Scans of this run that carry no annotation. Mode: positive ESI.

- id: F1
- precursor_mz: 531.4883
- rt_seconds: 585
Mass	RelativeIntensity
87.0442	999
190.9045	416
204.8863	450
251.0431	416
264.1776	400
273.1630	400
318.7867	633
336.9950	383
348.0253	366
353.8093	400
357.8222	583
472.9545	416
483.9986	450
529.4349	549

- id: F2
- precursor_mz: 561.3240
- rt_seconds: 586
Mass	RelativeIntensity
80.9486	44
82.9397	47
90.9783	48
157.1317	58
175.1414	55
282.2777	119
310.3044	55
311.3280	51
501.4199	51
516.3257	98
559.1738	44
559.3743	324
559.5149	238
561.3251	999

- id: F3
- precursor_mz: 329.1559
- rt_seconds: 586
Mass	RelativeIntensity
90.9813	56
162.9956	45
184.8858	60
211.9582	49
217.8801	40
225.0984	47
230.8948	76
258.8849	89
262.8900	38
263.8951	38
281.9029	63
283.1513	51
327.1961	45
329.1573	999

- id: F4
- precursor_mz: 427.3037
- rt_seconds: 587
Mass	RelativeIntensity
90.9755	49
103.0798	73
115.0548	69
122.9393	62
127.9741	55
168.1426	87
190.9030	69
251.1835	58
255.0056	49
259.9000	60
292.8214	69
367.2399	53
409.2411	75
427.3043	999

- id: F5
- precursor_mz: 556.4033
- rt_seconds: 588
Mass	RelativeIntensity
80.9459	298
87.0429	832
99.0781	205
133.0796	285
203.1314	341
204.1417	217
223.0633	329
227.0414	223
371.0984	211
493.2369	242
509.3968	242
553.3527	459
554.4222	999
554.8378	354

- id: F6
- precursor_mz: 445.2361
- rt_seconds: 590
Mass	RelativeIntensity
107.9657	113
119.9481	59
165.1123	59
228.0811	100
289.1612	86
317.2093	59
362.9855	56
377.2211	64
396.9854	64
399.2367	115
427.2721	71
443.1967	64
443.3283	294
445.2390	999

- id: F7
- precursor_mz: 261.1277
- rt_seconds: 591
Mass	RelativeIntensity
138.1051	60
219.8786	47
245.1740	83
256.8902	58
261.1306	999

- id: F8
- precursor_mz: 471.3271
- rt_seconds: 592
Mass	RelativeIntensity
85.1036	61
148.9369	51
152.9963	63
187.9863	53
218.1980	53
275.9300	67
328.1996	53
366.2593	65
426.3251	63
427.2748	53
457.2062	87
468.3555	97
468.9835	53
471.3303	999

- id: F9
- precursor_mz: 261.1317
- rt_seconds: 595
Mass	RelativeIntensity
116.9687	44
150.0363	64
157.1057	97
202.0650	61
203.8894	49
210.8959	59
220.8933	59
233.8993	64
243.1669	59
261.1310	999

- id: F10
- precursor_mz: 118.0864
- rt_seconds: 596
Mass	RelativeIntensity
76.9334	90
118.0859	999

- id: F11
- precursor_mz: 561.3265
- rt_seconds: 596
Mass	RelativeIntensity
282.2781	145
285.8038	54
297.1748	58
310.3098	188
331.1901	84
369.2339	68
463.2378	71
469.2992	59
515.3279	58
516.3176	61
533.3251	58
559.3829	964
559.5247	325
561.3257	999

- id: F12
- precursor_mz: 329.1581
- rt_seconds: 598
Mass	RelativeIntensity
112.1202	58
115.9650	52
135.0055	49
162.9055	45
189.1155	63
200.7944	55
223.0007	50
263.8968	102
280.9745	49
286.9051	49
299.0931	55
307.1857	45
327.2139	95
329.1569	999

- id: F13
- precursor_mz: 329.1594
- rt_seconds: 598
Mass	RelativeIntensity
80.9463	444
81.0680	444
90.9762	971
162.9055	375
191.9783	610
240.8844	596
245.1213	458
260.9408	319
263.8876	999
281.9006	874
283.1442	582
294.1806	444
306.1252	416
327.1743	388

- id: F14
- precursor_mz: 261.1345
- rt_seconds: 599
Mass	RelativeIntensity
90.9728	55
138.0992	49
151.0945	33
161.0928	64
176.0721	38
177.0938	38
180.8715	29
194.0629	54
238.8807	40
261.1308	999

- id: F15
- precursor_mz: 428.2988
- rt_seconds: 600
Mass	RelativeIntensity
115.9566	391
135.0047	362
190.9022	999
193.0007	275
200.0070	319
260.8112	290
273.0724	319
319.3088	319
336.3052	319
347.9979	275
367.1911	507
379.9637	333
383.3345	290

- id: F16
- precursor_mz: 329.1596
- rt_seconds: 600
Mass	RelativeIntensity
87.0458	666
97.0697	666
124.0808	615
171.0098	692
176.9761	692
185.8858	692
192.1779	871
212.8835	743
220.8913	999
245.8747	743
262.1440	640
284.1508	666
327.2177	615
327.2552	718

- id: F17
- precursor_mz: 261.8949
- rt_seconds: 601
Mass	RelativeIntensity
116.9688	682
145.0539	999
162.1332	756
193.8007	731
198.9749	999
205.0756	707
229.8937	707
230.8754	439
233.9171	829
240.9088	634
243.1481	634
243.8902	731
245.8779	585
251.9019	487

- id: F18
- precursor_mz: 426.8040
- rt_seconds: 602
Mass	RelativeIntensity
85.1003	359
90.9758	500
154.0195	307
180.2006	295
224.1362	346
226.9568	333
258.9556	346
321.1831	307
365.1282	295
380.8703	295
422.4075	320
424.4557	320
425.2380	461
425.2916	999

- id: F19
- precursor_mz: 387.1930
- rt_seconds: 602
Mass	RelativeIntensity
143.1086	179
161.9693	137
189.1719	163
230.9864	137
247.1644	158
283.1489	131
295.0785	158
320.1252	174
341.1992	458
371.2257	131
380.1400	131
385.1863	174
385.2569	999
385.2913	647

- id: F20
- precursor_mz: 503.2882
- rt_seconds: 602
Mass	RelativeIntensity
89.0568	101
205.1065	75
217.0826	66
251.0374	83
290.8420	95
294.0828	95
311.9589	78
333.8637	72
388.8561	78
399.2439	69
430.8497	72
457.2984	72
501.3437	83
503.2836	999

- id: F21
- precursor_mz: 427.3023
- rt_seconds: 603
Mass	RelativeIntensity
90.9767	133
117.0915	29
133.0876	36
200.1947	30
208.9253	36
221.1154	35
277.1146	31
333.0941	34
347.2419	29
360.2495	29
361.0015	37
425.2345	39
425.3138	55
427.3047	999

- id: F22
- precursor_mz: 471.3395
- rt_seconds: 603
Mass	RelativeIntensity
80.9466	481
124.0751	730
132.9897	653
190.9018	596
230.9829	481
245.1392	461
304.8407	500
388.8198	538
393.2370	576
409.2205	500
427.9891	538
461.8081	461
468.3285	653
469.3165	999

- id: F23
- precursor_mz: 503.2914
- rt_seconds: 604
Mass	RelativeIntensity
156.9922	642
252.8805	642
318.9654	642
334.9423	999
382.9535	714
432.9987	714
443.3216	666
455.9890	642
457.2760	856
458.3247	809
460.9934	975
465.8785	904
479.9904	642
501.3208	690

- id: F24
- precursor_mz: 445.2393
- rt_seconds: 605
Mass	RelativeIntensity
122.9907	64
158.9553	54
208.9635	56
217.0699	58
246.9925	60
254.2090	60
276.1264	79
341.1931	131
371.2311	60
399.2335	100
440.7782	79
441.2844	85
443.3336	216
445.2411	999

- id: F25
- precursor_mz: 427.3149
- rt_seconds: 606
Mass	RelativeIntensity
90.9763	999
99.1214	336
139.1459	289
150.0689	308
163.0714	280
190.9073	569
271.0184	261
322.2308	308
370.7844	299
373.8085	261
393.7617	271
423.9733	280
425.3420	625
425.4516	551

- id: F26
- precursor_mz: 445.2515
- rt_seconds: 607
Mass	RelativeIntensity
90.9791	344
140.9766	267
203.8002	327
215.0354	301
311.1489	293
324.0066	250
344.9818	387
399.2368	878
400.2371	551
401.2661	275
401.8019	241
401.9619	258
443.2036	284
443.3169	999

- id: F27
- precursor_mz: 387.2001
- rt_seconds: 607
Mass	RelativeIntensity
82.9438	33
90.9759	84
91.0508	34
121.0619	41
216.9218	47
218.8973	34
341.1955	33
343.2203	27
363.9402	39
385.1894	40
385.2163	41
385.2571	244
385.2908	181
387.1984	999

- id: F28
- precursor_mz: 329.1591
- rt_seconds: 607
Mass	RelativeIntensity
90.9782	80
166.1151	59
171.0772	72
226.0744	81
245.1188	67
246.1353	57
260.9532	100
263.8828	113
281.9005	63
283.1651	67
283.9023	81
327.2109	94
327.3866	94
329.1563	999

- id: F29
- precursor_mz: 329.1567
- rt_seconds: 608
Mass	RelativeIntensity
158.9643	80
161.0975	88
199.1212	94
246.8642	75
248.9708	69
253.9059	86
257.8792	75
271.8867	248
283.1482	97
284.1562	77
313.2464	72
327.1671	102
327.2258	144
329.1569	999

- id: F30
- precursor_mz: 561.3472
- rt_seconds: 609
Mass	RelativeIntensity
156.0744	47
217.0880	57
282.2856	186
299.2582	49
310.3099	49
331.8416	46
380.8647	46
425.3245	50
457.2578	47
509.2484	57
515.3244	120
559.2472	96
559.3834	999
559.5165	564

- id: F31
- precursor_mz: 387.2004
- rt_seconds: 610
Mass	RelativeIntensity
90.9761	31
137.0987	32
184.9128	26
226.9716	30
232.9045	45
245.1074	29
259.0190	34
295.1911	31
302.8217	27
319.1494	33
341.1933	209
385.2565	146
385.2879	145
387.2000	999

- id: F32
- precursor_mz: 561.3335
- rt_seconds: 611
Mass	RelativeIntensity
83.0834	106
176.0689	109
282.2869	170
285.1393	106
309.3242	134
310.3151	269
327.3457	134
330.8482	154
457.2784	179
515.3094	151
518.3140	112
559.2759	131
559.3804	999
559.5135	804

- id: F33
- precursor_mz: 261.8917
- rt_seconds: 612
Mass	RelativeIntensity
90.9781	999
115.9675	848
173.0780	757
192.0863	848
219.1055	969
251.9100	878

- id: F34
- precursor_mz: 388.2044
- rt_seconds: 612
Mass	RelativeIntensity
149.9940	298
175.1388	281
282.0233	316
283.1367	281
300.8594	298
325.1552	333
341.1892	552
342.1979	728
365.0487	272
385.2564	386
386.2606	736
386.2980	307
386.4106	272
388.2045	999

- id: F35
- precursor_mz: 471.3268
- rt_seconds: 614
Mass	RelativeIntensity
90.9752	40
179.0186	45
213.0114	38
237.0532	26
303.0086	30
333.0126	25
354.1514	32
369.2210	50
425.9910	26
468.3657	38
468.4312	40
469.0267	27
469.3081	33
471.3305	999

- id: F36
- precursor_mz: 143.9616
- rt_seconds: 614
Mass	RelativeIntensity
115.9646	22
117.9473	27
121.9664	999
131.9614	148

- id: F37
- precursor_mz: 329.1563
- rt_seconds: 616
Mass	RelativeIntensity
90.9773	82
124.0846	63
166.0983	50
166.9907	51
191.1765	67
264.8959	51
273.1007	53
281.9041	57
283.1555	160
299.8190	69
327.1844	69
327.2547	153
327.3922	71
329.1591	999

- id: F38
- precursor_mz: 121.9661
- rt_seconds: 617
Mass	RelativeIntensity
80.9263	66
121.9662	999

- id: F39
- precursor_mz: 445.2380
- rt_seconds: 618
Mass	RelativeIntensity
107.9674	127
116.0763	53
172.1333	51
214.9676	48
238.9077	59
262.9371	54
295.8756	45
341.1892	46
357.2113	73
398.9966	62
399.2358	177
443.3002	56
443.3466	72
445.2391	999

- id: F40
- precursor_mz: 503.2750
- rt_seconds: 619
Mass	RelativeIntensity
133.9624	47
161.0087	44
216.9114	54
233.0048	54
275.0599	64
275.0936	51
276.0915	44
325.1271	71
358.1834	45
400.9245	49
455.0909	56
457.2676	79
501.5179	45
503.2784	999

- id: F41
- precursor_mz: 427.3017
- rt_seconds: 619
Mass	RelativeIntensity
90.9749	291
163.0028	54
184.8920	39
208.9125	64
234.8489	52
239.1498	45
300.8543	52
300.8839	41
379.1446	64
386.9528	48
399.8568	41
424.9070	55
425.2033	104
427.2995	999

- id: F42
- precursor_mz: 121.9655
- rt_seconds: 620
Mass	RelativeIntensity
82.0608	85
83.0561	94
90.9396	72
98.9410	91
105.0719	69
121.9653	999

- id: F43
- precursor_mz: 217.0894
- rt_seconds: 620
Mass	RelativeIntensity
80.9474	999
82.9462	132
90.9758	553
133.9281	327
148.9770	163
151.9420	107
169.9465	126
174.9569	308
176.0925	126
192.9653	151
195.9646	119

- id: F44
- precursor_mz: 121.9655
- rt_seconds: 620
Mass	RelativeIntensity
105.0690	56
121.9658	999

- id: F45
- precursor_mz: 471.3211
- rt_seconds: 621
Mass	RelativeIntensity
80.9446	569
86.1041	446
90.9760	600
165.1640	415
179.0875	415
187.0007	461
234.0726	707
300.9799	615
304.9949	999
322.9677	477
332.9815	646
468.2445	646
468.2984	461
469.2335	630

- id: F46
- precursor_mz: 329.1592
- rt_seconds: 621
Mass	RelativeIntensity
80.9467	56
110.8446	50
148.0728	58
158.9647	106
237.1425	72
263.8934	92
265.9275	56
280.9183	70
281.8803	56
283.1535	94
286.9871	54
327.1870	86
327.3839	92
329.1563	999

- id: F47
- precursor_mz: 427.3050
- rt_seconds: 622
Mass	RelativeIntensity
80.9482	37
85.0999	34
88.0509	46
90.9764	163
145.0820	40
156.0798	40
162.9663	34
180.8773	54
189.0330	37
226.0518	40
240.9720	48
380.8983	35
423.7854	46
427.3039	999

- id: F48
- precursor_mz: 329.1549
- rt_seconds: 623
Mass	RelativeIntensity
90.9770	95
119.9706	79
188.9014	72
190.9695	57
207.1302	91
209.8060	50
225.1057	68
227.0765	77
265.8947	61
281.9054	61
283.1557	188
286.9859	75
327.3736	91
329.1566	999

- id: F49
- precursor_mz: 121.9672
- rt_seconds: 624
Mass	RelativeIntensity
98.9362	78
104.9722	52
121.9660	999

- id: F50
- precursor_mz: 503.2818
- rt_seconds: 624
Mass	RelativeIntensity
102.0727	44
117.9589	47
164.9106	50
194.9752	50
251.1931	44
292.9853	39
332.9904	38
338.8688	38
354.9717	38
457.2815	73
458.2799	92
501.3359	115
501.3780	50
503.2849	999

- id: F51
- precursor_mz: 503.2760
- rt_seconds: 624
Mass	RelativeIntensity
80.9499	72
137.0583	50
164.9571	52
190.9193	54
204.1397	67
217.0829	60
325.0429	55
340.8937	54
399.2385	77
457.2800	85
458.2892	79
461.0048	60
501.3199	80
503.2802	999

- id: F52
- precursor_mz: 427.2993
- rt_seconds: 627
Mass	RelativeIntensity
107.9658	63
150.0616	50
173.0266	52
176.0321	92
190.8998	52
223.0956	72
243.0033	52
258.8856	61
259.1405	118
342.9972	83
361.0109	74
383.3075	68
425.2118	118
427.3051	999

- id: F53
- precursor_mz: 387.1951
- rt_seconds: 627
Mass	RelativeIntensity
80.9461	275
133.9685	112
152.1517	219
176.1441	117
181.1204	131
213.1142	145
219.1243	149
220.0668	117
284.1493	135
341.1941	439
343.2006	163
364.9928	117
385.2171	177
385.2643	999

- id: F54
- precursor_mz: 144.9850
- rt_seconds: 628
Mass	RelativeIntensity
98.9500	12
116.9721	21
117.9781	40
118.9623	11
121.9312	17
121.9661	999
122.9735	11
123.9598	16
131.9634	117
144.9825	283

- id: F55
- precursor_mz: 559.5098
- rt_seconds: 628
Mass	RelativeIntensity
85.1021	264
87.0421	399
88.0457	256
89.0602	407
205.0950	296
245.0846	272
256.1284	224
287.7012	296
333.0129	264
457.2713	360
515.3251	999
556.3396	248
556.3822	551
557.3963	344

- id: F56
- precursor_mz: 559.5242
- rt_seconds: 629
Mass	RelativeIntensity
87.0430	999
115.9629	178
155.9597	157
177.1175	188
222.1025	157
233.9237	214
329.1967	173
347.8050	167
393.3007	157
395.2727	173
515.3260	246
520.9930	162
556.3680	251
557.5103	157

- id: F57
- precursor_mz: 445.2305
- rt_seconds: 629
Mass	RelativeIntensity
116.9904	333
211.0287	245
217.0794	255
221.0781	245
299.1674	265
340.9990	265
353.6543	382
378.8661	255
390.7097	265
399.1932	284
399.2250	607
400.2419	588
443.2929	343
443.3292	999

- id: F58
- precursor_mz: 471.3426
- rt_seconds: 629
Mass	RelativeIntensity
80.9468	825
140.9260	565
216.9248	543
230.9704	717
238.9095	630
247.0582	586
267.9700	673
276.1672	760
387.2083	565
408.2352	652
469.2089	999
469.2572	782
469.3219	608
469.3628	652

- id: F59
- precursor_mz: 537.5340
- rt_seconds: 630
Mass	RelativeIntensity
140.0484	71
190.8993	84
207.9707	67
281.2942	199
282.2815	999
283.2857	285
299.3044	198
300.3120	75
307.7931	67
381.8066	97
426.7894	84
444.4724	71
490.8260	86
537.5402	656

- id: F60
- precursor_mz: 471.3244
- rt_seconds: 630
Mass	RelativeIntensity
80.9467	42
99.0433	52
135.0142	39
141.1632	39
176.0641	49
190.9025	46
207.1021	39
218.0788	40
288.2061	49
313.1692	48
425.2791	51
426.7867	43
432.9640	48
471.3306	999

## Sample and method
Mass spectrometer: maXis
Study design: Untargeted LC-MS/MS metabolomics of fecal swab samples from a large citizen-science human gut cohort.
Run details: run type: blank
Dataset: AmericanGut3K dataset
Tags: Fecal
